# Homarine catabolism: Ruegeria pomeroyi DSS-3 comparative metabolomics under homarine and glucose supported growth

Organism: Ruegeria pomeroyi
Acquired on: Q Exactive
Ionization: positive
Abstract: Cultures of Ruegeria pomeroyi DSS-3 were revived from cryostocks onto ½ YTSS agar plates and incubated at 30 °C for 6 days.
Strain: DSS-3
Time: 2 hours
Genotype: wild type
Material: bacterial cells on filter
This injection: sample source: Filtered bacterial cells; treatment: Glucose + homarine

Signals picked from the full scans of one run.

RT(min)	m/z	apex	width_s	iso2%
0.10	170.027	1.1e5	4	-
0.10	113.060	9.9e4	5	-
0.12	149.082	1.8e5	3	-
0.12	167.093	1.8e5	4	-
0.12	96.056	1.7e5	3	-
0.12	97.029	1.5e5	5	-
0.12	115.050	1.5e5	4	-
0.12	391.284	1.4e5	19	-
0.12	138.969	1.3e5	4	-
0.12	70.066	1.3e5	64	-
0.12	136.971	1.3e5	4	-
0.12	138.066	1.1e5	4	-
0.12	97.065	1.1e5	5	-
0.12	115.076	1.0e5	6	-
0.12	69.045	9.7e4	4	-
0.12	112.063	8.3e4	5	-
0.12	154.061	7.5e4	3	-
0.12	109.102	6.8e4	5	-
0.12	143.107	6.1e4	8	-
0.12	127.050	5.4e4	4	-
0.12	90.055	4.1e4	10	-
0.12	150.066	2.8e4	4	-
0.12	84.081	2.8e4	6	-
0.13	123.055	1.6e5	8	-
0.13	153.077	1.5e5	7	-
0.13	142.098	1.4e5	5	-
0.13	98.097	1.4e5	3	-
0.13	122.071	1.4e5	4	-
0.13	125.082	1.3e5	5	-
0.13	115.123	1.3e5	9	-
0.13	154.097	1.2e5	5	-
0.13	145.170	1.2e5	7	-
0.13	316.284	1.2e5	5	-
0.13	115.087	1.2e5	6	-
0.13	143.082	1.1e5	5	-
0.13	139.087	1.1e5	5	-
0.13	117.066	1.1e5	7	-
0.13	214.228	1.1e5	5	-
0.13	110.060	1.1e5	5	-
0.13	113.046	1.1e5	10	-
0.13	111.067	1.0e5	7	-
0.13	152.082	9.9e4	5	-
0.13	166.098	9.6e4	3	-
0.13	168.069	9.5e4	5	-
0.13	127.062	9.3e4	7	-
0.13	141.066	9.3e4	4	-
0.13	109.076	9.1e4	9	-
0.13	103.051	8.9e4	4	-
0.13	136.087	8.9e4	5	-
0.13	141.102	8.9e4	5	-
0.13	140.118	8.8e4	5	-
0.13	154.134	8.8e4	4	-
0.13	156.113	8.7e4	5	-
0.13	151.098	8.5e4	5	-
0.13	139.098	8.4e4	7	-
0.13	195.124	8.3e4	6	-
0.13	116.071	8.0e4	5	-
0.13	132.102	8.0e4	8	-
0.13	89.072	7.9e4	7	-
0.13	97.040	7.8e4	12	-
0.13	129.102	7.4e4	5	-
0.13	181.108	7.3e4	6	-
0.13	157.097	7.3e4	4	-
0.13	155.081	7.2e4	4	-
0.13	360.311	7.1e4	5	-
0.13	150.103	6.9e4	5	-
0.13	125.107	6.9e4	19	-
0.13	116.082	6.8e4	6	-
0.13	155.093	6.8e4	5	-
0.13	96.045	6.8e4	4	-
0.13	130.086	6.7e4	9	-
0.13	332.280	6.7e4	6	-
0.13	131.082	6.6e4	6	-
0.13	156.077	6.5e4	5	-
0.13	169.097	6.4e4	4	-
0.13	128.071	5.8e4	4	-
0.13	130.098	5.7e4	5	-
0.13	299.258	5.3e4	5	-
0.13	108.056	5.2e4	3	-
0.13	144.102	4.6e4	5	-
0.13	162.076	4.5e4	8	-
0.13	358.295	4.0e4	5	-
0.13	165.077	3.9e4	4	-
0.13	198.124	3.9e4	8	-
0.13	142.061	3.9e4	4	-
0.13	128.107	3.8e4	4	-
0.13	376.305	3.3e4	7	-
0.13	144.065	3.1e4	4	-
0.13	134.071	3.0e4	3	-
0.13	245.095	3.0e4	9	-
0.13	170.081	2.8e4	8	-
0.13	133.062	2.6e4	9	-
0.13	122.060	2.5e4	43	-
0.15	102.067	1.7e5	16	-
0.15	129.066	1.6e5	44	-
0.15	85.077	1.2e5	10	-
0.15	130.061	1.1e5	11	-
0.15	103.087	7.4e4	9	-
0.15	177.055	6.4e4	7	-
0.15	256.132	5.8e4	4	-
0.15	144.077	5.5e4	9	-
0.15	223.097	5.4e4	11	-
0.15	396.395	4.9e4	8	-
0.15	226.180	3.2e4	15	-
0.16	88.051	1.3e5	30	-
0.16	520.355	1.3e5	15	-
0.16	76.076	4.1e4	13	-
0.18	270.148	3.2e4	19	-
0.20	428.276	4.9e4	38	-
0.20	192.175	2.7e4	62	-
0.20	533.350	1.9e4	12	-
0.22	257.153	6.6e4	24	-
0.22	296.045	5.8e4	34	-
0.22	297.192	2.5e4	23	-
0.22	166.050	1.9e4	14	-
0.22	275.117	1.9e4	7	-
0.22	438.379	1.7e4	60	-
0.25	136.022	1.2e5	31	-
0.25	117.114	2.4e4	9	-
0.25	162.907	2.0e4	44	-
0.26	91.051	1.8e5	52	-
0.26	273.254	3.6e4	39	-
0.28	286.212	3.7e4	31	-
0.28	75.094	2.6e4	26	-
0.28	106.066	1.6e4	60	-
0.28	318.300	1.6e4	60	-
0.28	133.063	1.6e4	7	-
0.30	89.108	3.3e4	64	-
0.30	198.128	2.9e4	62	-
0.30	107.967	2.5e4	61	-
0.32	94.066	1.6e5	35	-
0.32	358.234	3.2e4	23	-
0.32	153.091	1.6e4	61	-
0.33	60.058	7.1e4	51	-
0.33	149.117	1.9e4	58	-
0.33	148.095	1.6e4	55	-
0.37	130.159	1.2e5	40	-
0.37	108.081	6.5e4	68	-
0.37	127.073	6.2e4	19	-
0.38	133.063	2.2e4	7	-
0.38	162.128	1.9e4	62	-
0.40	184.889	1.8e4	19	-
0.43	708.511	2.7e4	56	-
0.43	275.117	2.2e4	17	-
0.45	88.113	3.5e4	63	-
0.45	154.123	1.8e4	62	-
0.45	164.107	1.7e4	54	-
0.47	95.024	1.4e5	42	-
0.47	144.927	5.5e4	59	-
0.47	62.982	5.4e4	60	-
0.48	226.159	3.7e4	63	-
0.53	127.073	4.9e4	15	-
0.54	78.956	2.4e4	58	-
0.56	290.269	3.5e4	63	-
0.58	128.954	1.4e5	64	-
0.61	100.076	1.7e5	22	-
0.61	95.061	1.1e5	33	-
0.68	212.033	1.8e4	57	-
0.69	93.045	2.8e4	63	-
0.76	84.064	1.1e5	39	-
0.77	134.097	2.0e4	63	-
0.81	199.180	1.9e4	60	-
0.82	400.887	2.4e4	45	-
0.89	62.061	7.8e4	41	-
0.94	100.076	1.6e5	12	-
0.94	80.050	1.3e5	28	-
0.94	130.159	1.2e5	20	-
0.94	91.055	2.8e4	28	-
0.94	133.063	2.1e4	7	-
0.95	137.082	6.1e4	7	-
0.95	141.077	3.2e4	7	-
0.95	69.045	3.0e4	15	-
0.95	155.093	2.6e4	6	-
0.95	142.098	2.1e4	16	-
0.95	99.067	2.1e4	11	-
0.95	149.082	2.0e4	9	-
0.95	168.077	1.8e4	14	-
0.97	122.072	6.8e4	7	-
0.97	136.087	3.5e4	6	-
0.97	115.095	1.7e4	46	-
0.97	145.986	1.7e4	36	-
1.00	123.092	1.3e5	78	-
1.00	74.061	1.0e5	14	-
1.00	107.061	2.4e4	58	-
1.00	394.352	1.9e4	61	-
1.02	171.138	2.1e4	65	-
1.02	192.138	1.9e4	61	-
1.04	60.065	1.3e5	6	-
1.04	156.138	1.8e4	62	-
1.05	261.121	6.8e4	37	-
1.05	400.244	2.0e4	62	-
1.05	165.147	1.9e4	62	-
1.07	100.076	1.7e5	7	-
1.07	189.139	1.8e4	62	-
1.08	163.075	2.2e4	43	-
1.10	151.131	3.4e4	64	-
1.10	190.050	3.1e4	36	-
1.10	164.067	2.5e4	61	-
1.10	275.117	2.3e4	7	-
1.10	475.297	2.1e4	61	-
1.12	316.188	3.5e4	24	-
1.12	420.332	1.7e4	59	-
1.13	336.326	3.7e4	55	-
1.15	116.082	2.1e4	7	-
1.16	250.051	6.4e4	47	-
1.16	165.139	2.1e4	62	-
1.18	105.074	4.7e4	61	-
1.18	208.170	3.1e4	63	-
1.18	133.076	2.9e4	63	-
1.20	453.237	1.1e5	13	-
1.21	752.370	8.3e4	8	-
1.21	137.115	4.6e4	66	-
1.23	730.532	9.7e4	6	-
1.23	600.430	9.0e4	6	-
1.23	426.233	6.0e4	10	-
1.23	870.435	5.3e4	5	-
1.23	106.053	4.9e4	64	-
1.23	212.144	4.6e4	66	-
1.24	672.490	1.9e5	7	-
1.24	512.380	1.6e5	13	-
1.24	542.389	1.4e5	12	-
1.24	496.347	1.2e5	12	-
1.24	656.348	1.2e5	14	-
1.24	681.345	1.0e5	4	-
1.24	586.415	8.3e4	9	-
1.24	460.254	7.8e4	4	-
1.24	504.335	7.4e4	5	-
1.24	570.422	6.0e4	5	-
1.24	700.375	6.0e4	8	-
1.24	253.164	5.7e4	6	-
1.24	554.388	5.2e4	5	-
1.26	732.546	1.5e5	8	-
1.26	482.333	1.4e5	11	-
1.26	528.374	1.4e5	10	-
1.26	73.040	1.2e5	142	-
1.26	694.328	1.2e5	10	-
1.26	588.314	1.1e5	17	-
1.26	668.348	9.9e4	11	-
1.26	772.395	8.7e4	7	-
1.26	602.303	8.1e4	21	-
1.26	540.374	7.9e4	7	-
1.26	564.316	7.4e4	8	-
1.26	161.096	5.8e4	44	-
1.26	315.204	5.3e4	8	-
1.26	137.107	4.7e4	9	-
1.27	698.358	1.9e5	13	-
1.27	164.143	1.9e5	397	-
1.27	540.301	1.4e5	18	-
1.27	468.317	1.1e5	15	-
1.27	512.344	8.7e4	6	-
1.27	710.358	8.5e4	4	-
1.27	226.900	7.7e4	6	-
1.27	713.340	6.8e4	12	-
1.27	451.236	6.4e4	6	-
1.27	123.905	3.9e4	8	-
1.29	278.185	1.5e5	7	-
1.29	600.322	1.0e5	14	-
1.29	589.225	1.0e5	6	-
1.29	571.832	8.5e4	10	-
1.29	564.792	8.2e4	12	-
1.29	156.102	5.3e4	12	-
1.30	572.306	1.9e5	13	-
1.30	506.349	1.2e5	10	-
1.30	446.292	1.2e5	13	-
1.30	60.058	1.0e5	66	-
1.30	424.305	7.5e4	10	-
1.30	136.076	7.2e4	9	-
1.30	492.324	6.8e4	74	-
1.30	498.330	6.7e4	7	-
1.30	458.253	5.6e4	7	-
1.32	587.310	1.6e5	17	-
1.32	390.725	9.9e4	14	-
1.32	596.291	8.8e4	13	-
1.32	444.223	8.7e4	19	-
1.32	93.041	8.5e4	31	-
1.32	462.323	8.1e4	13	-
1.32	432.275	8.0e4	17	-
1.32	105.045	6.7e4	74	-
1.32	402.265	5.9e4	11	-
1.32	322.212	4.9e4	10	-
1.33	410.275	1.7e5	18	-
1.33	551.271	1.4e5	15	-
1.33	91.030	1.1e5	211	-
1.33	572.401	1.0e5	8	-
1.33	367.251	9.2e4	7	-
1.33	374.271	6.6e4	17	-
1.35	432.238	1.9e5	20	-
1.35	420.223	1.8e5	17	-
1.35	106.087	1.7e5	59	-
1.35	508.238	1.2e5	19	-
1.35	303.195	1.2e5	16	-
1.35	630.296	9.0e4	20	-
1.35	294.206	8.3e4	77	-
1.35	230.248	8.0e4	112	-
1.35	176.139	7.8e4	13	-
1.35	486.364	6.7e4	18	-
1.36	473.264	1.2e5	17	-
1.36	415.211	1.1e5	25	-
1.36	424.326	9.4e4	17	-
1.36	516.374	7.9e4	20	-
1.36	331.190	7.7e4	12	-
1.36	460.253	7.4e4	11	-
1.36	265.196	7.0e4	5	-
1.36	118.123	6.6e4	27	-
1.36	246.198	6.1e4	15	-
1.38	394.243	1.6e5	18	-
1.38	514.358	1.5e5	17	-
1.38	454.301	9.6e4	19	-
1.38	428.322	9.2e4	18	-
1.38	368.301	7.9e4	20	-
1.38	322.201	7.9e4	6	-
1.38	323.178	7.7e4	19	-
1.38	291.195	6.8e4	20	-
1.39	410.166	1.2e5	9	-
1.39	397.147	9.8e4	12	-
1.39	555.313	8.8e4	9	-
1.39	360.238	8.1e4	17	-
1.39	440.286	8.0e4	11	-
1.39	589.289	7.9e4	23	-
1.39	350.196	5.8e4	20	-
1.39	106.053	5.4e4	6	-
1.39	67.042	4.1e4	5	-
1.41	95.024	1.9e5	260	-
1.41	75.056	1.8e5	4	-
1.41	456.317	1.7e5	16	-
1.41	141.113	1.6e5	115	-
1.41	124.087	1.5e5	17	-
1.41	74.061	1.4e5	129	-
1.41	125.082	1.3e5	4	-
1.41	114.066	1.2e5	5	-
1.41	85.077	1.2e5	10	-
1.41	614.301	9.8e4	15	-
1.41	151.097	9.6e4	6	-
1.41	84.057	8.7e4	7	-
1.41	318.206	7.2e4	16	-
1.41	316.190	7.1e4	20	-
1.41	433.241	6.8e4	16	-
1.41	299.164	6.7e4	24	-
1.41	139.123	6.5e4	11	-
1.41	303.159	6.3e4	11	-
1.41	364.248	6.2e4	10	-
1.41	352.247	5.6e4	11	-
1.41	440.228	4.3e4	9	-
1.42	448.308	1.2e5	15	-
1.42	343.100	1.2e5	7	-
1.42	301.180	1.2e5	18	-
1.42	600.284	9.8e4	6	-
1.42	352.211	8.3e4	20	-
1.42	267.195	8.3e4	16	-
1.42	366.227	7.3e4	16	-
1.42	278.185	7.2e4	5	-
1.42	380.243	6.7e4	6	-
1.42	274.274	6.2e4	16	-
1.42	472.348	6.1e4	10	-
1.44	84.064	1.4e5	173	-
1.44	366.285	1.4e5	29	-
1.44	390.265	1.1e5	12	-
1.44	381.267	8.6e4	8	-
1.44	300.217	8.1e4	12	-
1.44	350.232	7.9e4	16	-
1.44	237.185	7.5e4	18	-
1.44	249.185	6.9e4	12	-
1.44	375.165	6.8e4	15	-
1.44	304.190	6.3e4	6	-
1.44	323.225	6.2e4	16	-
1.44	351.237	5.3e4	7	-
1.46	628.281	1.5e5	15	-
1.46	425.311	1.3e5	13	-
1.46	380.191	8.6e4	19	-
1.46	285.185	7.6e4	19	-
1.46	305.211	6.7e4	17	-
1.46	308.134	6.4e4	12	-
1.46	346.239	6.3e4	12	-
1.46	257.154	6.3e4	16	-
1.46	275.128	6.2e4	13	-
1.46	329.175	6.2e4	11	-
1.46	482.333	5.2e4	5	-
1.47	223.096	1.5e5	20	-
1.47	366.176	1.3e5	12	-
1.47	346.202	1.1e5	9	-
1.47	271.169	9.8e4	16	-
1.47	378.212	9.4e4	17	-
1.47	269.154	9.0e4	19	-
1.47	488.343	8.7e4	13	-
1.47	428.285	8.5e4	17	-
1.47	414.306	7.7e4	18	-
1.47	536.165	7.2e4	60	-
1.47	376.213	7.2e4	19	-
1.47	309.246	6.9e4	5	-
1.47	486.328	6.9e4	20	-
1.47	279.159	6.7e4	22	-
1.47	458.295	5.6e4	16	-
1.47	255.159	5.4e4	10	-
1.47	273.185	5.1e4	7	-
1.47	318.191	5.0e4	9	-
1.47	334.238	4.7e4	5	-
1.49	308.206	1.9e5	13	-
1.49	512.270	1.7e5	21	-
1.49	410.202	1.6e5	14	-
1.49	458.333	1.5e5	19	-
